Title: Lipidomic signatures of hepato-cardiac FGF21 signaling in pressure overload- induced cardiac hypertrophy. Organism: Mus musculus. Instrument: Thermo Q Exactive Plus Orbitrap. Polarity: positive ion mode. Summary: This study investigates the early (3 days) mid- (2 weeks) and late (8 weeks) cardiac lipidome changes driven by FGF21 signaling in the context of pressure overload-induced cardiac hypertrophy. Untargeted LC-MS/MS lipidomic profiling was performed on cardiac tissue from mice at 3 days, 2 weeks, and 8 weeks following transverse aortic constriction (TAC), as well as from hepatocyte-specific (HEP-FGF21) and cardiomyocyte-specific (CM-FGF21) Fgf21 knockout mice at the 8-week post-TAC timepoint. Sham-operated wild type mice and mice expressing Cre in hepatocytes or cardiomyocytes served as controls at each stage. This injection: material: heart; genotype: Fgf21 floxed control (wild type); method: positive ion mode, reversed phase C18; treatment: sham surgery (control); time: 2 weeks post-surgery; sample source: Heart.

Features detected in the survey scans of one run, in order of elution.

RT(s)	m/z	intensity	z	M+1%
325	920.5377	1.9e5	1	46
325	910.5087	7.7e4	-	-
325	168.1018	7.5e4	-	-
326	169.1695	1.7e6	-	-
326	826.5374	3.1e5	1	45
326	752.5190	2.6e5	1	49
326	937.5268	2.1e5	1	52
326	862.6034	1.5e5	1	61
327	838.5346	4.7e5	1	51
327	963.6794	1.6e5	-	-
327	788.5894	1.3e5	1	51
327	911.5120	7.4e4	-	-
327	330.2630	7.1e4	-	-
328	1034.7962	9.7e5	1	66
328	878.5732	6.3e5	1	44
328	345.6031	3.4e5	3	66
328	861.5458	2.9e5	1	52
328	195.1223	1.7e5	-	-
329	601.5184	1.2e6	1	40
329	222.1120	1.1e5	-	-
329	914.5752	7.4e4	-	-
330	711.5407	3.6e5	1	44
330	883.5297	1.6e5	1	55
330	625.5867	1.4e5	1	47
330	638.5828	1.2e5	-	-
330	562.5186	1.0e5	-	-
330	667.6343	7.7e4	-	-
330	637.5184	7.7e4	-	-
330	211.1931	7.3e4	-	-
330	820.5852	2.1e5	-	-
332	721.5853	4.0e5	1	45
332	840.5870	1.3e5	1	61
333	171.1851	1.4e6	-	-
333	814.5354	1.3e6	1	49
333	839.5532	4.8e5	1	50
333	623.5027	4.2e5	1	55
333	923.6470	3.2e5	1	62
333	764.5384	2.5e5	1	56
333	881.6019	2.4e5	-	-
333	822.5274	2.0e5	1	52
